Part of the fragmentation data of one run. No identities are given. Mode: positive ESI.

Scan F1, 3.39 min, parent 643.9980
> 50 %: 213.1190, 215.9364, 542.2055, 622.0333, 641.0023, 641.1105, 641.3334. 15–50 %: 190.0841, 372.2093, 415.6692.

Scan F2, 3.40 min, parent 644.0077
> 50 %: 644.0114. 4–15 %: 268.0425, 343.1414, 504.0497, 536.4795, 540.2609, 560.8022, 568.0008, 602.0230, 641.3118.

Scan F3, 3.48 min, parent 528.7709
> 50 %: 528.7730. 4–15 %: 86.1017, 271.0934, 304.9377, 310.0824, 422.8412, 433.9877, 493.6822, 509.2491, 520.7719.

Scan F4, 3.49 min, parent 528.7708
> 50 %: 528.7750. 4–15 %: 183.1442, 446.4771, 520.2633. ≤ 4 %: 145.0460, 295.2991, 346.0655, 416.3492, 444.9797, 457.2015.

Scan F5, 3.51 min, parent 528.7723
> 50 %: 528.7703. 4–15 %: 133.1012, 136.1060, 260.9857, 282.0704, 469.0455, 472.2517, 481.1570, 520.2593, 526.2925.

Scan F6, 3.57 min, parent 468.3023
> 50 %: 468.3065. 15–50 %: 466.2957. 4–15 %: 110.0699, 156.0738, 241.1562, 277.0215, 281.0498, 306.7849, 419.7553, 423.2633.

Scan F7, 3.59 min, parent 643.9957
> 50 %: 140.1367, 147.0377, 170.9963, 341.0359, 419.4258, 444.2082, 579.9186, 598.9269, 602.0151, 641.3410.

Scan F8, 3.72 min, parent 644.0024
> 50 %: 644.0063. 4–15 %: 216.0369, 283.0745, 316.1344, 361.1656, 479.3069, 552.4926, 598.2411, 611.8190, 634.9365.

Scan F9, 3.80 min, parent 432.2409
> 50 %: 432.2361. 15–50 %: 165.0911, 291.2015, 430.2249. 4–15 %: 293.2123, 302.1577, 304.1190, 305.1071, 396.2115, 416.2352.

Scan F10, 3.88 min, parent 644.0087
> 50 %: 644.0150. 15–50 %: 622.0268, 641.0037. 4–15 %: 184.0728, 202.0816, 263.0756, 277.2101, 590.5790, 603.2617, 642.0032.

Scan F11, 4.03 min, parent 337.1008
> 50 %: 337.1029. 4–15 %: 163.1011, 184.9843, 195.0251, 196.9967, 241.0608, 241.1144, 259.0606, 330.9138, 335.1792.

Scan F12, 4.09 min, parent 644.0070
> 50 %: 644.0131. 15–50 %: 89.0614, 133.0841, 146.0950, 178.1154, 309.1983, 543.0295, 641.0018. 4–15 %: 592.4589, 602.0159.

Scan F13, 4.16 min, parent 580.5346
> 50 %: 89.0622, 133.0858, 155.1006. 15–50 %: 80.0568, 102.0693, 124.0838, 146.0940, 177.1094, 188.1055, 221.1374.

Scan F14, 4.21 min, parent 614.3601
> 50 %: 89.0615, 124.0807, 133.0865, 177.1117. 15–50 %: 87.0462, 102.0693, 134.0890, 146.0919, 155.1004, 199.1232.

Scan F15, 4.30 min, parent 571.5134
> 50 %: 89.0612, 133.0851, 177.1095. 15–50 %: 80.0567, 102.0681, 124.0807, 146.0948, 168.1053, 190.1198. 4–15 %: 210.1160.

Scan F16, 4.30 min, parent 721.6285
> 50 %: 133.0867. 15–50 %: 89.0586, 124.0841, 146.0970, 155.1013, 166.0894, 168.1098, 177.1113, 221.1365, 683.8438.

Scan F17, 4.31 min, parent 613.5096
> 50 %: 89.0616, 133.0859, 144.0762, 177.1118. 15–50 %: 102.0688, 166.0897, 188.1028, 221.1370, 232.1265, 613.5106.

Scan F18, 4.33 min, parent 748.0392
> 50 %: 89.0617, 133.0854, 177.1089. 15–50 %: 80.0569, 111.0754, 124.0796, 146.0928, 166.0813, 199.1234, 243.1515.

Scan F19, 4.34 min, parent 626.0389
> 50 %: 623.0314. 15–50 %: 89.0611, 133.0853, 177.1128, 622.0254, 624.0342. 4–15 %: 102.0688, 155.0974, 168.1069, 221.1362.

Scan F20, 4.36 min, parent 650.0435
> 50 %: 89.0612, 102.0687, 133.0854, 177.1075. 15–50 %: 80.0566, 124.0801, 144.0784, 155.1002, 166.0883, 221.1340.

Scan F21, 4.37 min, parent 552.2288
> 50 %: 413.2333, 529.2147. 15–50 %: 89.0602, 124.0803, 133.0848, 155.0978, 395.2279, 493.1852, 511.2036, 530.2207.

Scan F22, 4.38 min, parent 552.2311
> 50 %: 413.2350, 511.2034, 529.2150. 15–50 %: 89.0617, 133.0854, 395.2267, 431.2458, 493.1973, 530.2144. 4–15 %: 414.2426.

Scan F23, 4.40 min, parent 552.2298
> 50 %: 529.2155. 15–50 %: 395.2259, 413.2363, 414.2390, 431.2453, 493.1971, 511.1951, 530.2189. 4–15 %: 124.0790, 432.2498.

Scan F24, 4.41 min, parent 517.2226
> 50 %: 142.9375. 15–50 %: 133.0864, 517.2224. 4–15 %: 79.0545, 160.9477, 269.1292, 270.2112, 357.2827, 368.1924, 515.2233.

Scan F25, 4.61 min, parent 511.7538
> 50 %: 500.2463, 500.7481. 15–50 %: 279.0381, 481.0879, 501.2535. 4–15 %: 335.0241, 425.0971, 491.2371, 491.7399, 511.7521.

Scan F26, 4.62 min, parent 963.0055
> 50 %: 507.1302, 963.0097. 15–50 %: 85.0301, 129.0545, 147.0648, 331.0989, 441.3689, 445.1298, 481.0899. 4–15 %: 489.1214.

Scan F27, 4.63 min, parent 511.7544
> 50 %: 500.2468, 500.7483. 15–50 %: 481.0860, 501.2503. 4–15 %: 185.0112, 279.0400, 425.0945, 482.0918, 491.2416, 511.7506.

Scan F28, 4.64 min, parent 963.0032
> 50 %: 507.1314. 15–50 %: 299.0701, 331.0962, 427.1240, 445.1293, 963.0055. 4–15 %: 129.0520, 147.0644, 489.1274, 890.4850.

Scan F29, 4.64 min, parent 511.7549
> 50 %: 500.2460, 500.7470. 15–50 %: 481.0840, 501.2473. 4–15 %: 219.0151, 279.0365, 425.0960, 482.0861, 491.2405, 502.2455.

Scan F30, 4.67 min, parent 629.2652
> 50 %: 629.2672. 15–50 %: 224.0558, 345.1136, 347.1245, 365.1365, 382.1204, 400.1273, 401.1299, 504.1764. 4–15 %: 363.1223.

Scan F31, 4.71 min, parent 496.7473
> 50 %: 485.2429. 15–50 %: 305.0196, 485.7398. 4–15 %: 142.9376, 149.1296, 179.0023, 205.1937, 279.0325, 486.2253, 486.2534.

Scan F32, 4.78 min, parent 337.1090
> 50 %: 180.0994, 223.0639, 247.1468, 258.0654, 259.0673, 272.1418, 335.2206. 15–50 %: 141.0163, 209.0748, 272.9236.

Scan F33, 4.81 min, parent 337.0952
> 50 %: 138.9981, 287.9315, 296.1250, 335.2184. 15–50 %: 122.0641, 247.1099, 267.9746, 292.8532, 319.2757, 323.1602.

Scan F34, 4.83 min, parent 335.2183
> 50 %: 99.0430, 196.1809, 207.1365, 300.9440, 333.1880, 335.2209. 15–50 %: 203.9697, 205.0835, 270.9198, 330.9169.

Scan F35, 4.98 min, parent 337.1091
> 50 %: 147.0200, 182.9724, 196.0644, 209.0452, 213.0004, 214.9956, 272.0403, 280.0659, 318.9408, 335.1716.

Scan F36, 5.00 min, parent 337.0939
> 50 %: 211.0010, 297.1411, 301.1669, 335.2194. 15–50 %: 248.1498, 291.0110, 295.0829, 301.0988, 313.0114, 317.1956.

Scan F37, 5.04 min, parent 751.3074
> 50 %: 437.1927. 15–50 %: 438.1970. 4–15 %: 337.1050, 385.0214, 434.5019, 437.1222, 585.8500, 614.0024, 652.7607, 702.0727.

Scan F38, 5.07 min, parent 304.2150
> 50 %: 304.2140. 15–50 %: 171.1036, 180.1083. 4–15 %: 95.0855, 98.9767, 162.0951, 265.1469, 295.2121. ≤ 4 %: 165.1024, 192.1084.

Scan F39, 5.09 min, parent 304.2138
> 50 %: 304.2147. 15–50 %: 171.1036, 180.1077. 4–15 %: 95.0880, 162.0995, 281.9662, 295.2122. ≤ 4 %: 235.0160, 272.1538, 284.9842.

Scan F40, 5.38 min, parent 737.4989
> 50 %: 737.4986. 15–50 %: 184.0711. 4–15 %: 175.1348, 361.2412, 622.0239, 661.4905, 680.4905, 708.4953, 735.3442, 735.5035.

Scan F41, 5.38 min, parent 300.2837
> 50 %: 282.2744. 15–50 %: 300.2839. 4–15 %: 85.1036, 180.9304, 194.9852, 222.8752, 235.8990, 253.2690, 277.0847, 283.2757.

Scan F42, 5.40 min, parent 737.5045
> 50 %: 737.5042. 4–15 %: 86.1000, 184.0739, 428.2009, 734.9670. ≤ 4 %: 175.0595, 337.0027, 367.0909, 622.7086, 643.9445.

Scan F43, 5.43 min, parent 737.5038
> 50 %: 737.5025. 4–15 %: 734.5759. ≤ 4 %: 111.0348, 163.0004, 178.9990, 184.0728, 285.1308, 455.1040, 679.4622, 718.4336.

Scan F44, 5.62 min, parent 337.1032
> 50 %: 337.1021. 4–15 %: 209.0923, 248.0465, 254.0706, 261.1071, 270.9138, 292.0272, 317.1746, 331.2169, 335.1717.

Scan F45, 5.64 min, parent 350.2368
> 50 %: 348.2959, 350.2377. 15–50 %: 83.0146, 197.9718, 244.9448, 303.1752, 317.1012, 325.1110, 331.1308, 338.0446.

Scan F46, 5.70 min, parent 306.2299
> 50 %: 306.2307. 15–50 %: 181.1159. 4–15 %: 172.1095, 190.1203, 267.1606, 297.2238. ≤ 4 %: 81.0732, 83.0868, 163.1038, 285.1748.

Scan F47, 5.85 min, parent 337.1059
> 50 %: 337.1031. 4–15 %: 85.0322, 111.0222, 189.0811, 277.9340, 278.0677, 308.2419, 317.1398, 319.6528, 326.2536.

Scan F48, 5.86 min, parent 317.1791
> 50 %: 184.0458. 15–50 %: 298.3062. 4–15 %: 136.9342, 225.0182, 273.0764, 298.0166, 298.1562, 298.2777, 299.3248, 304.2097.

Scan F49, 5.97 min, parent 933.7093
> 50 %: 355.2145, 635.4571. 15–50 %: 337.2039, 356.2178, 636.4603. 4–15 %: 261.0997, 319.1935, 338.2084, 373.2245, 637.4614.

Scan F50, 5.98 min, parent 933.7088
> 50 %: 337.2034, 355.2135, 635.4573. 15–50 %: 356.2172, 636.4620. 4–15 %: 261.0984, 319.1935, 338.2071, 373.2264, 637.4642.

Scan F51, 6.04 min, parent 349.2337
> 50 %: 349.2305. 4–15 %: 185.0742, 224.9314, 241.0515, 264.8576, 296.8810, 297.3581, 335.0194, 335.1094, 347.3402.

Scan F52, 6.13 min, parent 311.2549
> 50 %: 311.2525. 15–50 %: 95.0858. 4–15 %: 84.0426, 121.0994, 167.0461, 204.8876, 266.2769, 277.1571, 290.0818, 293.2031.

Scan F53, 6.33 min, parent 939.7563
> 50 %: 639.4883. 15–50 %: 339.2194, 357.2304, 375.2409, 640.4915. 4–15 %: 321.2090, 340.2227, 345.2360, 358.2332, 641.4941.

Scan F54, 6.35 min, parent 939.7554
> 50 %: 639.4886. 15–50 %: 339.2199, 357.2304, 375.2415, 640.4923. 4–15 %: 321.2090, 340.2238, 358.2339, 376.2414, 641.4933.

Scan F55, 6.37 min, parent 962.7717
> 50 %: 339.2220, 662.5005, 663.5077. 15–50 %: 321.2090, 357.2274, 375.2396, 639.4853, 661.4672, 667.4852. 4–15 %: 664.5084.

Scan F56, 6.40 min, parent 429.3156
> 50 %: 429.3173. 15–50 %: 427.3618. 4–15 %: 149.0595, 185.0791, 274.1608, 339.2217, 343.2155, 358.2214, 389.2110, 427.2129.

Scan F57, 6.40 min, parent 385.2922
> 50 %: 385.2894. 4–15 %: 148.0545, 205.0728, 225.8950, 278.1057, 323.2518, 339.2244, 357.2274, 364.0648, 375.2386.

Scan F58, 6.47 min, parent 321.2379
> 50 %: 321.2370. 4–15 %: 97.1025, 121.0954, 122.1022, 133.0968, 148.9821, 161.1302, 173.1418, 263.2066, 291.1764.

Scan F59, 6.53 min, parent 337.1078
> 50 %: 337.1048. 4–15 %: 95.0874, 109.0654, 190.1300, 207.1048, 225.8633, 244.0945, 303.0901, 319.3012, 326.2450.

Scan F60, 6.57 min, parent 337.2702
> 50 %: 337.2686. 4–15 %: 85.0680, 140.0977, 235.1993, 254.0640, 289.0880, 317.2375, 320.0235, 326.7513, 335.2688.

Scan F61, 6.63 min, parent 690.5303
> 50 %: 391.2446. 15–50 %: 322.2699, 392.2466. 4–15 %: 391.1795. ≤ 4 %: 184.0738, 323.2733, 331.2258, 332.2293, 393.2531, 635.9755.

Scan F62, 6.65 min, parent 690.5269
> 50 %: 391.2414. 4–15 %: 208.0574, 264.0110, 280.8928, 313.0617, 324.2939, 337.2166, 381.2558, 392.2516, 587.9058.

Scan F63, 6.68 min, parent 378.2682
> 50 %: 130.0847, 177.0231, 195.1214, 236.0485, 237.1748, 294.8248, 339.2109, 343.2224, 363.0224. 15–50 %: 237.2257.

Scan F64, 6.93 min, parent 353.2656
> 50 %: 353.2658. 4–15 %: 99.0613, 111.0624, 113.0811, 184.0731, 242.9716, 271.6975, 332.2717, 345.7161, 350.2524.

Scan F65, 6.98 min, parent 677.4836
> 50 %: 677.4844. 4–15 %: 266.0329, 313.2747, 321.2158, 324.2332, 351.1825, 415.1733, 536.5430, 537.4920, 538.5251.

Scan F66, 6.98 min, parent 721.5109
> 50 %: 184.0728. 15–50 %: 721.5126. 4–15 %: 185.0857, 256.0821, 379.2022, 557.4866, 577.5135, 577.5522, 694.8614, 719.4633.

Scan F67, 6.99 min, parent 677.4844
> 50 %: 677.4756. 4–15 %: 81.0324, 124.9984, 230.1868, 306.2638, 460.2819, 538.4506, 538.5203, 617.5142, 627.0132.

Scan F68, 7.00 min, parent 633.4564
> 50 %: 633.4567. 4–15 %: 104.1079, 337.0024, 494.5043, 590.3835. ≤ 4 %: 124.9969, 262.2477, 339.6670, 340.1746, 453.3144.

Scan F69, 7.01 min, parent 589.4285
> 50 %: 589.4308. 4–15 %: 104.1037, 184.0738, 220.0635, 293.2488, 300.0569, 300.1352, 377.1353, 423.8614, 587.1948.

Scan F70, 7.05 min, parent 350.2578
> 50 %: 85.0961, 130.9971, 151.0970, 184.0697, 239.2273, 327.1951, 330.1630, 330.2976, 331.2070, 333.2814.

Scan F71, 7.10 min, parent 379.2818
> 50 %: 379.2782. 15–50 %: 377.2727. 4–15 %: 111.0443, 221.1866, 326.2499, 343.1964. ≤ 4 %: 265.2706, 266.2554, 299.1468, 347.2330.

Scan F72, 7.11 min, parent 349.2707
> 50 %: 349.2686. 4–15 %: 328.7083, 337.1643, 347.3377. ≤ 4 %: 150.0969, 203.1004, 213.1839, 273.1651, 318.0704, 332.9647.

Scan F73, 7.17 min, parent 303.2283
> 50 %: 303.2296. 4–15 %: 82.9469, 86.0974, 89.0616, 131.0855, 170.0283, 184.0748, 226.1122, 236.0572, 301.1312.

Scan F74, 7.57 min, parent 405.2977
> 50 %: 405.2984. 4–15 %: 339.2223. ≤ 4 %: 250.1003, 304.2313, 352.3511, 357.2335, 358.2443, 359.2068, 360.3303, 361.3044.

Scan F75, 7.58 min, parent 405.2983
> 50 %: 405.2979. 4–15 %: 360.3245. ≤ 4 %: 120.0813, 267.0431, 306.2809, 324.2852, 339.2131, 347.3782, 348.3178, 357.2300.

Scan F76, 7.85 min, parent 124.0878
> 50 %: 124.0851. ≤ 4 %: 83.0630.

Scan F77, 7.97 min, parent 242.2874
> 50 %: 242.2844. 4–15 %: 123.0655.

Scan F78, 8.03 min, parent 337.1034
> 50 %: 337.1027. 4–15 %: 189.1258, 208.9733, 228.2318, 293.2836, 317.2900, 335.2097. ≤ 4 %: 84.0812, 180.8955, 203.0425.

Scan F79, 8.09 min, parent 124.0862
> 50 %: 124.0863. 4–15 %: 115.9667.

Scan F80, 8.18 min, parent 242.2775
> 50 %: 83.0776, 90.9790, 140.0827, 169.0856, 225.0111, 233.8954.

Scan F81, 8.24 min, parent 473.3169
> 50 %: 361.1913, 417.2531, 473.3120. 15–50 %: 249.0661, 305.1275, 362.1958, 418.2555. 4–15 %: 306.1250, 363.1916, 471.3626.

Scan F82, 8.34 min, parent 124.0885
> 50 %: 124.0864. ≤ 4 %: 115.9652, 119.9722.

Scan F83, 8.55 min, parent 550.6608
> 50 %: 123.1166, 184.8936, 242.8438, 282.2785, 298.3413, 299.3531, 381.2435, 505.6693, 547.4807. 15–50 %: 437.3354.

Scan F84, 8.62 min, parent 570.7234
> 50 %: 570.7226. 15–50 %: 300.2975, 509.9624, 568.5679. 4–15 %: 95.0844, 184.8814, 215.1358, 342.7760, 550.5613, 561.5615.

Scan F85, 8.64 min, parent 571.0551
> 50 %: 571.0563. 15–50 %: 184.8877, 305.8775, 568.5721. 4–15 %: 80.9504, 200.9486, 346.7646, 518.0250, 544.3619, 569.3904.

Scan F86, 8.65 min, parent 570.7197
> 50 %: 570.7175. 15–50 %: 568.5645. 4–15 %: 156.9951, 168.1078, 270.2783, 300.2900, 457.8215, 515.4767, 525.9101, 567.3909.

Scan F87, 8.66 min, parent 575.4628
> 50 %: 575.4662. 4–15 %: 133.1060, 167.0816, 173.1253, 295.2207, 305.9983, 321.2495, 512.1138, 559.4713, 572.4000.

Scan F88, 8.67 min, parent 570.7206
> 50 %: 570.7168. 15–50 %: 145.9241, 199.1714, 200.9478, 258.8153, 311.2888, 352.7959, 511.8721, 523.3836, 568.5656.

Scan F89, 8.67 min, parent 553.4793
> 50 %: 550.6275, 551.6287. 4–15 %: 97.0998, 183.1367, 190.9036, 237.2231, 263.2325, 342.7758, 352.7954, 550.5672.

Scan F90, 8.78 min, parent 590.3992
> 50 %: 587.5524, 588.5585, 590.4001. 15–50 %: 236.2402, 352.7965, 576.5724. 4–15 %: 125.1302, 264.2515, 587.4998, 588.5070.

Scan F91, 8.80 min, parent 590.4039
> 50 %: 587.5518, 590.3978. 15–50 %: 264.2648, 576.5698, 588.5440. 4–15 %: 186.1240, 236.2342, 252.8740, 265.2878, 282.2749.

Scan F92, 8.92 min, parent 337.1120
> 50 %: 80.9495, 238.1323, 277.1706, 292.0841, 317.2957, 328.7693. 15–50 %: 137.1311, 179.0661, 222.1172, 275.1517.

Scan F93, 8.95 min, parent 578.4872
> 50 %: 236.2409, 576.5656, 578.4819. 15–50 %: 184.8836, 237.2374, 264.2630, 282.2683, 295.2242, 558.5505, 575.4092.

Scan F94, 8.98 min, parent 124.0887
> 50 %: 124.0862. ≤ 4 %: 74.9402, 83.0539, 107.0619, 116.9687.

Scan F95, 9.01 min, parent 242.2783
> 50 %: 242.2818. 4–15 %: 85.1018, 99.1189, 160.0859, 171.0461, 173.0648, 182.8989, 184.8858, 201.1051.

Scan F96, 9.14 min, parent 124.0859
> 50 %: 124.0867. ≤ 4 %: 108.0625.

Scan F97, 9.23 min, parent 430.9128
> 50 %: 226.9485. 15–50 %: 80.9518, 90.9765, 158.9601, 226.9237, 429.3201, 429.3609. 4–15 %: 163.0784, 262.9722, 302.1570.

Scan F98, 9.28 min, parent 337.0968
> 50 %: 337.0978. 4–15 %: 82.9489, 90.9769, 224.1985, 226.9492, 231.0695, 249.0454, 277.1222, 293.2705.

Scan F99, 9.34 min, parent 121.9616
> 50 %: 96.0448, 103.9590.

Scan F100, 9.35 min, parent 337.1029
> 50 %: 337.1016. 4–15 %: 167.1396, 200.9700, 221.1846, 248.9724, 279.1516, 299.1082, 322.3138, 335.1703, 335.2123.

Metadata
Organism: Homo sapiens
MS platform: impact
Run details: method: C18 reverse phase, ESI positive, Maxis Impact HD; material: feces; time: day 18; clinical group: healthy; extract: ethanol-water (9:1)
Data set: Malawi Legume Study
Accession: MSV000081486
